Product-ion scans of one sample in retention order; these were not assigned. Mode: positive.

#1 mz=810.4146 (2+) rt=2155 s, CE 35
{"mzs": [308.1752, 456.2176, 666.0886, 667.0182, 680.0363, 681.0656, 722.6097, 723.5975, 727.7647, 736.5969, 737.6312, 788.0868, 789.0372, 792.6977, 793.4584, 794.0655, 801.3641, 802.0891, 994.2875, 1065.4933, 1066.4449, 1067.4438, 1164.4907, 1165.5181, 1166.5352, 1221.4507, 1222.4550, 1223.4106], "intensities": [3, 2, 11, 3, 47, 9, 11, 3, 3, 100, 21, 13, 5, 2, 4, 3, 5, 26, 3, 7, 4, 2, 20, 11, 4, 6, 5, 2]}

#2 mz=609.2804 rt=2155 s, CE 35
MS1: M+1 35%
{"mzs": [195.0653, 196.1656, 224.2663, 236.2297, 237.2126, 336.3271, 337.2650, 349.2430, 365.3616, 366.3267, 368.2264, 369.2405, 380.1224, 381.1597, 397.2638, 398.2463, 399.2597, 434.2566, 435.2457, 436.1838, 437.2635, 448.2357, 449.2310, 561.1297, 577.4120, 578.2629, 592.2753, 593.2143], "intensities": [19, 6, 2, 8, 4, 2, 2, 2, 9, 11, 7, 9, 2, 2, 51, 100, 1, 2, 3, 8, 13, 60, 96, 2, 6, 38, 4, 3]}

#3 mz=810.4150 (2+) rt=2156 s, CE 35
{"mzs": [308.2274, 456.2216, 538.2958, 665.8204, 666.5842, 679.8228, 680.4506, 681.4839, 722.7466, 723.6683, 727.6901, 728.4724, 736.3260, 737.0521, 788.0897, 789.0348, 793.0536, 793.7376, 801.7164, 994.4739, 995.4471, 1065.4324, 1066.4709, 1164.3982, 1165.4762, 1166.4805, 1221.4827, 1222.5488], "intensities": [4, 4, 4, 15, 12, 45, 44, 8, 20, 5, 6, 4, 87, 100, 22, 7, 5, 4, 18, 6, 3, 11, 10, 33, 22, 6, 14, 7]}

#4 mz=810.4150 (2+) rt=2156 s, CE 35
{"mzs": [308.2417, 456.1805, 665.8699, 666.5589, 680.0612, 681.1160, 722.5682, 723.4646, 727.6749, 736.6313, 737.6501, 787.8488, 788.5688, 792.6999, 793.5458, 794.4742, 801.7708, 802.5746, 994.3760, 995.4192, 1065.4780, 1066.4705, 1164.4279, 1165.4568, 1166.5813, 1221.4802, 1222.5693, 1223.5667], "intensities": [3, 3, 7, 6, 47, 10, 10, 3, 2, 100, 20, 7, 8, 2, 4, 2, 26, 6, 4, 3, 7, 5, 17, 10, 3, 7, 5, 2]}

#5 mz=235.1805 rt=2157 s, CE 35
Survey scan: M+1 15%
{"mzs": [86.0505, 87.0875], "intensities": [100, 5]}

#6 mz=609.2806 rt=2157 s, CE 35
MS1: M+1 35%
{"mzs": [174.1463, 192.0886, 195.0585, 196.1584, 224.1565, 236.1696, 237.2163, 337.2261, 349.3068, 365.2775, 366.2783, 367.1693, 368.1796, 369.2496, 380.2466, 381.3042, 397.3528, 398.2803, 434.3951, 436.2241, 437.2914, 448.2462, 449.2375, 577.3735, 578.3253, 591.5272, 592.2999, 593.3070], "intensities": [3, 3, 18, 6, 2, 8, 3, 3, 2, 8, 14, 2, 10, 14, 2, 2, 80, 95, 2, 12, 13, 86, 100, 10, 38, 2, 5, 4]}

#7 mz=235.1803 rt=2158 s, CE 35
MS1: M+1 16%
{"mzs": [86.0450, 87.0505], "intensities": [100, 5]}

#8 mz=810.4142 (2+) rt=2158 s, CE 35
{"mzs": [308.2379, 456.2357, 666.0318, 666.9338, 679.4880, 680.0895, 681.0484, 682.2465, 722.6377, 723.6020, 727.7073, 728.6022, 736.5995, 737.5670, 788.0446, 788.9338, 793.1484, 794.0967, 801.9092, 994.3848, 995.3770, 1065.4148, 1066.4668, 1164.4373, 1165.5287, 1166.5067, 1221.5044, 1222.5833], "intensities": [3, 2, 13, 3, 2, 44, 12, 3, 12, 4, 2, 2, 100, 23, 14, 5, 6, 5, 33, 4, 3, 10, 3, 19, 12, 3, 8, 7]}

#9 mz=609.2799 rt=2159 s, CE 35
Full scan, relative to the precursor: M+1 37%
{"mzs": [174.2107, 195.0323, 196.1627, 224.0198, 236.2704, 337.2102, 348.2628, 349.0966, 354.2076, 365.2031, 366.2012, 368.2548, 369.1834, 381.2373, 397.2708, 398.2676, 404.2225, 414.2400, 434.1876, 435.2402, 436.1651, 437.2056, 448.2455, 449.2193, 577.2433, 578.3724, 592.2299, 593.3393], "intensities": [3, 21, 7, 3, 11, 2, 3, 3, 2, 10, 15, 9, 11, 3, 79, 100, 2, 3, 2, 4, 12, 13, 89, 99, 8, 38, 6, 3]}

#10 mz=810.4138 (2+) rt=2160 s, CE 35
{"mzs": [308.1496, 456.2083, 666.0604, 667.0710, 680.0632, 681.0402, 722.3506, 723.1508, 727.5850, 736.3926, 737.0250, 737.9207, 787.8015, 788.6682, 793.2119, 793.8414, 801.6741, 802.6293, 994.3926, 995.4099, 1065.4413, 1066.4485, 1164.4545, 1165.5483, 1166.4575, 1221.5247, 1222.5807, 1223.5704], "intensities": [4, 4, 19, 5, 84, 18, 13, 12, 4, 100, 90, 8, 12, 17, 9, 5, 22, 3, 6, 5, 14, 8, 33, 16, 6, 11, 8, 3]}

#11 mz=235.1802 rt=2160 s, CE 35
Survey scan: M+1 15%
{"mzs": [86.0391, 87.0279], "intensities": [100, 7]}

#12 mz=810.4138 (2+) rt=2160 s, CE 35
{"mzs": [308.3158, 456.2281, 538.3679, 666.0695, 666.8298, 680.0381, 681.0102, 722.6051, 723.6750, 727.6832, 736.6037, 737.6121, 788.1331, 788.8741, 789.6312, 792.7207, 793.6559, 801.5726, 802.2294, 994.4260, 995.4036, 1065.3690, 1066.3878, 1164.4519, 1165.4834, 1166.5145, 1221.4531, 1222.4861], "intensities": [3, 2, 2, 11, 3, 45, 10, 14, 3, 3, 100, 20, 15, 3, 2, 3, 5, 9, 24, 4, 2, 7, 6, 17, 11, 6, 7, 5]}

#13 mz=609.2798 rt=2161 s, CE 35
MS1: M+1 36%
{"mzs": [174.1807, 192.1797, 195.0805, 196.0825, 225.0859, 236.1917, 237.2366, 336.3952, 337.2100, 349.1869, 365.2202, 366.2798, 368.1833, 369.3641, 380.3041, 397.1908, 398.2693, 414.2614, 435.3983, 436.2109, 437.2272, 448.2032, 449.2632, 561.2923, 577.4437, 578.2653, 591.9951, 593.2195], "intensities": [3, 2, 18, 6, 2, 8, 5, 2, 3, 2, 8, 13, 8, 9, 2, 62, 100, 2, 4, 10, 13, 63, 99, 2, 8, 35, 3, 4]}

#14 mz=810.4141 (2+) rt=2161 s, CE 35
{"mzs": [308.1970, 456.2424, 666.0964, 666.9687, 680.0320, 681.0528, 682.2729, 722.6068, 723.5226, 727.6192, 728.4797, 736.5493, 737.4954, 788.1259, 789.0942, 792.7814, 793.7207, 801.8159, 994.4543, 995.3737, 1065.3369, 1066.5090, 1067.5555, 1164.4225, 1165.4924, 1166.4541, 1221.4512, 1222.5570], "intensities": [2, 2, 14, 3, 51, 10, 2, 12, 4, 4, 2, 100, 19, 15, 4, 4, 7, 16, 4, 2, 7, 4, 2, 20, 12, 4, 8, 4]}

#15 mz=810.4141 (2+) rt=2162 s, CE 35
{"mzs": [308.2337, 456.2100, 665.8068, 666.5190, 679.7830, 680.4946, 681.5561, 722.5585, 723.4826, 727.8285, 736.5302, 737.5084, 787.7919, 788.4931, 792.8140, 793.5236, 794.4948, 801.4357, 802.0984, 994.2720, 995.2734, 1065.4792, 1066.4514, 1164.4650, 1165.4275, 1166.4224, 1221.4572, 1222.5225], "intensities": [3, 3, 7, 8, 26, 30, 4, 13, 3, 4, 100, 23, 8, 9, 3, 3, 2, 6, 25, 3, 2, 7, 4, 18, 14, 5, 8, 5]}

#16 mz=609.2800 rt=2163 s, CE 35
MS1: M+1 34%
{"mzs": [174.1008, 195.1006, 196.1694, 224.1934, 236.1703, 237.2418, 334.1301, 337.1820, 349.2880, 365.1946, 366.2571, 368.1591, 369.1907, 380.2958, 397.2389, 398.2502, 404.2170, 414.3852, 434.1810, 435.1267, 436.1883, 437.2272, 448.2238, 449.1967, 577.2267, 578.2983, 592.1684, 593.2703], "intensities": [2, 17, 5, 4, 8, 4, 2, 3, 2, 9, 13, 9, 9, 2, 62, 100, 2, 2, 2, 2, 10, 12, 69, 100, 6, 31, 5, 3]}

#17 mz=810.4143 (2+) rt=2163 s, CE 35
{"mzs": [308.2949, 456.1900, 538.2761, 666.1809, 666.9597, 680.0887, 681.0649, 722.3931, 723.1902, 727.6357, 736.3997, 737.0363, 737.9969, 788.0458, 789.0629, 792.7935, 793.6010, 801.6856, 994.4398, 995.5285, 1065.4646, 1066.4487, 1164.4373, 1165.4624, 1166.5193, 1221.4102, 1222.5430, 1223.5048], "intensities": [4, 4, 3, 19, 5, 86, 19, 12, 13, 6, 100, 90, 7, 22, 7, 5, 10, 17, 6, 4, 13, 7, 31, 19, 6, 11, 9, 3]}

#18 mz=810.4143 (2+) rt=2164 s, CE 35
{"mzs": [308.1968, 456.2368, 555.3475, 666.0748, 667.0441, 680.0517, 681.1002, 722.6244, 723.6506, 727.7995, 736.5803, 737.5580, 787.7665, 788.4470, 793.0951, 794.1420, 801.7747, 802.5480, 994.3575, 995.3860, 1065.4784, 1066.4606, 1164.4430, 1165.4427, 1166.5071, 1221.5444, 1222.5699, 1223.5131], "intensities": [3, 2, 2, 12, 4, 46, 13, 13, 4, 3, 100, 23, 8, 12, 5, 4, 25, 7, 4, 2, 8, 6, 18, 10, 4, 7, 5, 3]}

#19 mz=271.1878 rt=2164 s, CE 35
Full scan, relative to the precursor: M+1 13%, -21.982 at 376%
{"mzs": [122.8376, 128.9901, 130.1187, 136.9764, 138.1685, 139.0565, 147.0425, 159.0933, 169.1380, 177.1985, 189.2359, 193.0230, 196.9719, 200.0648, 207.0011, 211.1968, 212.0286, 225.1541, 227.0435, 229.0925, 229.8368, 234.8621, 241.7309, 243.0824, 250.8696, 253.1863, 254.1714, 255.0787], "intensities": [3, 5, 4, 2, 4, 3, 3, 2, 2, 5, 8, 3, 5, 4, 5, 8, 3, 6, 5, 10, 5, 10, 3, 11, 3, 100, 1, 4]}

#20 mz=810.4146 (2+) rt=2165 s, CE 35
{"mzs": [308.1478, 456.1733, 666.0908, 666.9850, 679.7593, 680.5009, 681.5117, 722.5847, 723.5823, 727.7208, 728.5246, 736.5572, 737.5034, 787.8404, 788.5637, 793.2628, 794.1483, 801.4661, 802.1612, 994.3727, 995.4854, 1065.4335, 1066.5378, 1164.3927, 1165.5099, 1166.4824, 1221.5513, 1222.5437], "intensities": [2, 2, 13, 3, 28, 32, 4, 13, 3, 3, 3, 100, 22, 8, 10, 7, 3, 5, 10, 5, 2, 8, 4, 20, 11, 4, 8, 6]}

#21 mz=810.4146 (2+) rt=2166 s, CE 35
{"mzs": [308.1878, 456.2069, 666.0613, 667.0406, 680.0736, 681.0146, 722.6418, 723.5437, 727.7302, 728.5536, 736.3362, 736.9529, 737.5790, 788.1126, 789.0326, 793.3849, 794.0211, 801.4502, 802.0942, 994.3557, 995.2476, 1065.3630, 1066.4910, 1164.4329, 1165.5455, 1166.5487, 1221.5063, 1222.5659], "intensities": [5, 4, 17, 5, 79, 19, 17, 5, 5, 3, 100, 60, 29, 22, 6, 4, 5, 10, 42, 6, 4, 13, 7, 29, 19, 7, 13, 8]}

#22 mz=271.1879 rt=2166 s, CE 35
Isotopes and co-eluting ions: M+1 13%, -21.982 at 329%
{"mzs": [95.0900, 118.9616, 127.8625, 128.9896, 130.1504, 138.9579, 144.1770, 146.9355, 148.0505, 153.1364, 157.0117, 165.1028, 169.1502, 185.1168, 191.1929, 196.0877, 213.0761, 214.1386, 215.2094, 225.0437, 228.2153, 230.1350, 235.2114, 239.2197, 243.2910, 253.0390, 254.1210, 255.0022], "intensities": [7, 3, 1, 1, 2, 1, 5, 6, 3, 6, 7, 1, 5, 17, 2, 3, 8, 4, 24, 17, 5, 2, 14, 4, 4, 100, 5, 3]}

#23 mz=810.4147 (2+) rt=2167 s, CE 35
{"mzs": [308.1605, 456.2544, 538.1855, 665.9319, 666.7599, 680.0674, 681.0063, 722.6281, 723.5128, 727.7285, 736.5807, 737.5664, 787.8178, 788.5543, 792.7148, 793.5781, 801.3559, 801.9848, 994.4141, 995.4026, 1065.4246, 1066.4491, 1164.4310, 1165.5111, 1166.5045, 1221.4893, 1222.5367, 1223.4845], "intensities": [3, 3, 2, 10, 6, 51, 10, 14, 2, 4, 100, 16, 9, 7, 2, 6, 3, 11, 4, 2, 7, 4, 20, 11, 3, 9, 5, 2]}

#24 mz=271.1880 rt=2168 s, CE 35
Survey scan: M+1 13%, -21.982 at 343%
{"mzs": [95.0494, 131.0743, 148.1035, 149.1220, 158.9924, 168.0993, 169.0242, 174.0049, 178.9134, 192.0290, 196.1752, 197.1815, 209.1082, 211.2509, 223.7789, 224.8973, 229.0076, 229.9375, 230.9045, 234.0895, 239.2411, 240.1506, 241.9284, 244.1291, 252.2496, 253.1479, 254.1723, 255.1971], "intensities": [6, 6, 7, 6, 6, 6, 7, 6, 5, 5, 12, 8, 12, 9, 10, 13, 8, 7, 6, 10, 11, 6, 17, 5, 32, 100, 30, 14]}

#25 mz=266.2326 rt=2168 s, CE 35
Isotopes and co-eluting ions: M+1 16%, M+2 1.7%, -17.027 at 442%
{"mzs": [247.2178, 249.0189], "intensities": [2, 100]}

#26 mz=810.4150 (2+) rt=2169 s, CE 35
{"mzs": [308.1980, 456.2542, 666.0811, 666.9925, 680.0596, 680.9304, 681.5607, 722.5989, 723.5758, 727.6083, 728.2975, 736.5739, 737.5201, 788.0746, 789.0831, 793.2342, 794.0394, 801.2865, 801.9020, 802.6374, 994.4814, 1065.3914, 1066.4417, 1164.4603, 1165.5112, 1166.5229, 1221.4763, 1222.5087], "intensities": [2, 2, 13, 3, 51, 9, 3, 14, 4, 3, 3, 100, 23, 14, 4, 6, 4, 3, 10, 3, 4, 8, 4, 21, 12, 4, 9, 6]}

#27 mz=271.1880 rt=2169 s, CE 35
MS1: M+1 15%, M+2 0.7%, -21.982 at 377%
{"mzs": [123.0585, 124.0386, 134.0756, 164.1883, 173.9802, 175.0704, 191.2341, 192.1374, 193.2012, 206.2329, 211.0510, 214.1106, 215.2258, 225.0713, 226.1985, 226.9872, 229.2084, 230.9485, 234.1485, 235.1878, 241.2605, 242.1085, 243.1084, 244.2155, 251.9960, 253.1931, 254.2556, 263.2776], "intensities": [6, 4, 5, 10, 14, 10, 5, 15, 5, 4, 30, 13, 9, 17, 11, 5, 7, 12, 5, 7, 10, 16, 7, 11, 69, 100, 10, 4]}

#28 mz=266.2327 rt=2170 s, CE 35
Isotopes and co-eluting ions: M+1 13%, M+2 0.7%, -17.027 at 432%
{"mzs": [247.2833, 249.0118], "intensities": [2, 100]}

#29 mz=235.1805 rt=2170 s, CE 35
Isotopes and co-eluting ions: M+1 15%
{"mzs": [86.0309, 87.0740, 151.0005, 166.1396], "intensities": [100, 54, 2, 9]}

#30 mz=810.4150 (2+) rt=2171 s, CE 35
{"mzs": [308.2194, 456.1629, 538.2773, 666.0945, 667.1120, 680.0662, 681.0480, 722.4705, 723.0914, 727.7604, 728.5872, 736.3544, 737.1253, 788.0734, 788.9938, 793.4531, 794.3643, 801.7067, 802.5179, 994.5195, 1065.4291, 1066.4865, 1067.5020, 1164.4691, 1165.5132, 1166.4897, 1221.4298, 1222.5450], "intensities": [4, 3, 3, 23, 4, 80, 15, 11, 9, 5, 2, 100, 92, 21, 6, 9, 4, 19, 4, 8, 12, 6, 3, 28, 19, 5, 10, 9]}

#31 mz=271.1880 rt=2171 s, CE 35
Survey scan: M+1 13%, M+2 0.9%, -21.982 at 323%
{"mzs": [123.1483, 143.0092, 146.9782, 157.1226, 159.1373, 174.1901, 175.1274, 187.1613, 194.9609, 203.9180, 211.1452, 212.9543, 215.2496, 215.9905, 224.2600, 225.0560, 227.9525, 229.0360, 235.2650, 241.9397, 247.2100, 247.8434, 248.8930, 250.7530, 252.1160, 253.2262, 254.1610, 259.1198], "intensities": [5, 4, 5, 10, 9, 19, 5, 6, 4, 7, 7, 6, 17, 4, 5, 8, 4, 14, 6, 16, 5, 7, 4, 6, 71, 100, 18, 4]}

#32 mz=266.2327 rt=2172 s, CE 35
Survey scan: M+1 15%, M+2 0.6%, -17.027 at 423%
{"mzs": [247.3746, 249.0085], "intensities": [2, 100]}

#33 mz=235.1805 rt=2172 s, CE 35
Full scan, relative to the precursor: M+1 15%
{"mzs": [86.0673, 87.0675, 151.1082, 166.0881], "intensities": [100, 47, 1, 8]}

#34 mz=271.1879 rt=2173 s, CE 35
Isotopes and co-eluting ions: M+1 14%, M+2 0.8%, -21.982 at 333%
{"mzs": [97.0455, 154.9195, 173.0343, 174.1443, 187.2109, 197.9082, 198.9333, 208.2663, 211.1190, 214.1940, 225.1408, 226.1935, 229.2610, 230.0253, 230.8225, 233.2557, 235.9567, 239.0210, 242.1376, 243.2218, 244.2196, 246.7586, 248.7870, 249.7227, 251.3058, 253.3036, 254.2037, 262.1045], "intensities": [10, 5, 7, 16, 6, 6, 10, 5, 20, 42, 8, 6, 15, 16, 7, 5, 9, 10, 24, 24, 11, 7, 12, 24, 50, 100, 29, 12]}

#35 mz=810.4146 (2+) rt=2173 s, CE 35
{"mzs": [308.2212, 456.3196, 538.3148, 666.0506, 666.9371, 679.8062, 680.6046, 722.6212, 723.5067, 727.7040, 736.5756, 737.4979, 787.8603, 788.6208, 793.2296, 793.8871, 801.4330, 802.0570, 994.3615, 995.3714, 1065.4133, 1066.4429, 1164.3794, 1165.4863, 1166.5403, 1221.4563, 1222.4960, 1223.5283], "intensities": [3, 2, 2, 12, 3, 31, 40, 14, 3, 3, 100, 22, 12, 9, 6, 4, 7, 10, 6, 3, 9, 5, 19, 13, 4, 9, 5, 4]}

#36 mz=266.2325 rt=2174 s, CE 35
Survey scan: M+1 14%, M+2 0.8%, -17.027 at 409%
{"mzs": [247.2421, 249.0057], "intensities": [2, 100]}

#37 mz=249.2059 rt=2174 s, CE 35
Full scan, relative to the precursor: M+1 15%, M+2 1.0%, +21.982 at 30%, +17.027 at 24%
{"mzs": [95.1110, 101.1344, 115.9927, 117.0905, 118.1275, 135.0159, 164.8003, 165.9588, 174.1947, 175.1282, 176.0145, 180.0609, 189.8702, 191.8592, 206.9614, 208.0480, 209.1224, 221.9904, 229.1575, 231.2506, 232.0877], "intensities": [1, 5, 26, 9, 8, 1, 1, 1, 100, 2, 5, 3, 1, 1, 2, 6, 1, 1, 3, 1, 14]}

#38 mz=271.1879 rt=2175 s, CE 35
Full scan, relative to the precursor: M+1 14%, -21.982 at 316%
{"mzs": [129.1266, 133.1155, 157.1709, 169.1844, 181.1153, 181.7946, 184.2116, 187.2349, 189.8304, 192.1818, 203.9362, 215.1989, 223.0025, 227.1968, 228.9408, 230.9049, 235.0947, 241.8917, 244.2101, 248.9540, 250.7480, 252.1841, 253.2084, 254.2948, 255.2463, 259.7192, 261.2330, 263.2029], "intensities": [10, 4, 5, 8, 9, 4, 6, 11, 7, 7, 4, 7, 4, 10, 20, 8, 6, 30, 4, 11, 20, 100, 89, 51, 5, 10, 6, 8]}

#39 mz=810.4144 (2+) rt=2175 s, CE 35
{"mzs": [308.2014, 456.2198, 538.1663, 666.1335, 671.5839, 680.0715, 681.1419, 722.5790, 723.4097, 727.7968, 728.7368, 736.5573, 737.5202, 788.0511, 788.9305, 793.2354, 794.0881, 801.7593, 994.3365, 995.3497, 1065.4186, 1066.4291, 1164.4702, 1165.4977, 1166.4694, 1221.4642, 1222.5225, 1223.4545], "intensities": [3, 2, 2, 13, 2, 49, 9, 12, 2, 4, 2, 100, 18, 16, 5, 6, 4, 14, 4, 3, 8, 5, 20, 10, 4, 8, 6, 2]}

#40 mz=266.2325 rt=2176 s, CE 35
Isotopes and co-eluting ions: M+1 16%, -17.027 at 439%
{"mzs": [247.3052, 248.9995], "intensities": [2, 100]}

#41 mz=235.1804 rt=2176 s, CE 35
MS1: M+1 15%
{"mzs": [86.0751, 87.0664, 151.2126, 166.1087], "intensities": [100, 52, 1, 8]}

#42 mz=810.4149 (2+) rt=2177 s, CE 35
{"mzs": [308.2719, 456.1235, 666.0975, 667.0453, 679.8510, 680.5383, 681.4088, 722.6723, 723.4926, 727.6665, 736.3807, 737.0429, 737.9341, 788.0844, 789.0605, 793.1685, 794.1057, 801.7564, 802.6404, 994.4180, 1065.4320, 1066.4569, 1164.4883, 1165.5284, 1166.5295, 1221.4910, 1222.5630, 1223.6345], "intensities": [4, 4, 20, 4, 47, 49, 4, 20, 5, 5, 100, 83, 9, 24, 6, 10, 6, 20, 5, 7, 13, 7, 31, 22, 6, 13, 9, 4]}

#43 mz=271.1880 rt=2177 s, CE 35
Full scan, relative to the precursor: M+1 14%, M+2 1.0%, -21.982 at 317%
{"mzs": [85.1147, 113.0192, 116.0412, 137.0097, 158.9994, 178.1804, 186.0656, 187.2239, 197.1971, 211.0397, 213.9454, 215.0326, 222.1132, 222.9943, 224.7995, 230.8062, 235.0944, 239.2338, 240.8465, 242.0022, 244.2112, 246.2450, 249.2545, 250.7415, 252.0731, 253.1604, 254.3138, 263.0178], "intensities": [6, 4, 6, 5, 6, 9, 5, 4, 7, 10, 19, 13, 9, 4, 6, 8, 6, 8, 16, 6, 7, 5, 8, 11, 58, 100, 49, 12]}

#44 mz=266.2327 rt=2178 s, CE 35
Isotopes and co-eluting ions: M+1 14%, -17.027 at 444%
{"mzs": [247.2604, 249.0018], "intensities": [3, 100]}

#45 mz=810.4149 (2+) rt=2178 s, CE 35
{"mzs": [456.2396, 538.2095, 666.1752, 666.9142, 679.7937, 680.4688, 681.5312, 722.7121, 723.5250, 728.2275, 736.6367, 737.4785, 788.2015, 788.9616, 793.1340, 794.0496, 801.7566, 802.4588, 994.3797, 995.4363, 1065.4443, 1066.4545, 1164.4780, 1165.4336, 1166.3619, 1221.5540, 1222.5391, 1223.6279], "intensities": [3, 2, 15, 4, 19, 47, 3, 16, 3, 5, 100, 28, 16, 7, 5, 5, 29, 34, 4, 4, 9, 9, 18, 18, 5, 6, 8, 4]}

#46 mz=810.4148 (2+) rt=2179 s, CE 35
{"mzs": [308.3241, 439.0255, 666.0485, 666.9160, 679.7804, 680.5402, 681.5012, 722.6260, 723.5550, 727.7627, 736.3064, 736.9538, 737.5696, 788.0063, 788.7106, 793.0894, 794.0361, 801.7536, 802.4019, 994.3806, 995.3359, 1065.4475, 1066.4694, 1164.5261, 1165.5288, 1166.4797, 1221.5026, 1222.5737], "intensities": [6, 4, 21, 6, 48, 47, 4, 21, 3, 5, 100, 62, 25, 18, 8, 9, 6, 21, 5, 6, 3, 14, 7, 33, 18, 7, 13, 8]}

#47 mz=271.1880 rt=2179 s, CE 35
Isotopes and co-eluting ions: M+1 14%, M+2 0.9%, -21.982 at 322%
{"mzs": [81.0003, 103.1040, 122.1571, 127.1584, 134.1201, 157.1641, 177.0894, 189.2109, 194.1233, 204.2101, 206.1280, 209.2404, 211.1304, 214.0214, 222.0663, 226.1798, 228.8185, 229.9838, 231.1097, 234.1689, 235.2634, 239.0446, 242.1252, 252.0665, 253.1765, 254.1294, 262.0129, 263.0443], "intensities": [5, 6, 7, 5, 5, 5, 5, 7, 4, 4, 5, 4, 6, 9, 4, 6, 27, 7, 7, 4, 8, 8, 5, 56, 100, 14, 5, 6]}

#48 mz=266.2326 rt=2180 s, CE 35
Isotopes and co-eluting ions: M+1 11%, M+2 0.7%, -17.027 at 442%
{"mzs": [100.1343, 247.2401, 248.9896], "intensities": [1, 4, 100]}

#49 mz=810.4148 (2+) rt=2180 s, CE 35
{"mzs": [308.2009, 456.1973, 555.1733, 666.1245, 667.0069, 679.8368, 680.4882, 722.7441, 723.4847, 727.9819, 736.6544, 737.4585, 787.9631, 788.6352, 793.1732, 794.0590, 801.8076, 802.5052, 994.3520, 995.3825, 1065.4675, 1066.3983, 1164.4481, 1165.4847, 1166.4939, 1221.4325, 1222.5093, 1223.5438], "intensities": [3, 3, 2, 15, 3, 21, 49, 15, 3, 3, 100, 24, 8, 14, 3, 5, 29, 39, 4, 4, 7, 7, 16, 19, 6, 6, 10, 3]}

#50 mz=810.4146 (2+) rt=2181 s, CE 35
{"mzs": [308.2059, 456.1495, 665.8896, 666.6188, 679.8492, 680.5442, 681.4313, 722.6335, 727.5482, 736.3765, 737.0385, 737.9738, 787.7864, 788.4432, 789.0765, 792.8687, 793.5369, 801.9868, 994.3207, 995.3738, 1065.3677, 1066.4288, 1164.4065, 1165.4696, 1166.6078, 1221.5010, 1222.6024, 1223.5432], "intensities": [3, 4, 14, 13, 52, 41, 6, 25, 4, 100, 88, 8, 20, 12, 4, 4, 10, 22, 6, 4, 14, 8, 31, 18, 6, 13, 8, 4]}

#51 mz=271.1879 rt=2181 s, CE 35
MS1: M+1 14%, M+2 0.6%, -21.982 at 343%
{"mzs": [149.1654, 156.1626, 162.1158, 168.1249, 170.8051, 174.1109, 194.1525, 196.9511, 201.1906, 217.1203, 225.0989, 228.1826, 229.1399, 231.0893, 235.2993, 236.1465, 239.2213, 241.2572, 242.2121, 243.1945, 244.1482, 249.7298, 252.1176, 253.1579, 254.2827, 255.8195, 259.2180, 262.8149], "intensities": [4, 3, 3, 3, 3, 4, 3, 3, 3, 4, 7, 9, 4, 4, 7, 4, 5, 8, 7, 12, 5, 3, 44, 100, 31, 3, 5, 6]}

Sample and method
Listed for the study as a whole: Jatropha curcas, blank sample
Mass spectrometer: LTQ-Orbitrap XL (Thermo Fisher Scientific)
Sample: dev stage: stage 3; isolate: KDRI2022_SE15_JC0003; tissue: fruit; organism: Jatropha curcas
Project: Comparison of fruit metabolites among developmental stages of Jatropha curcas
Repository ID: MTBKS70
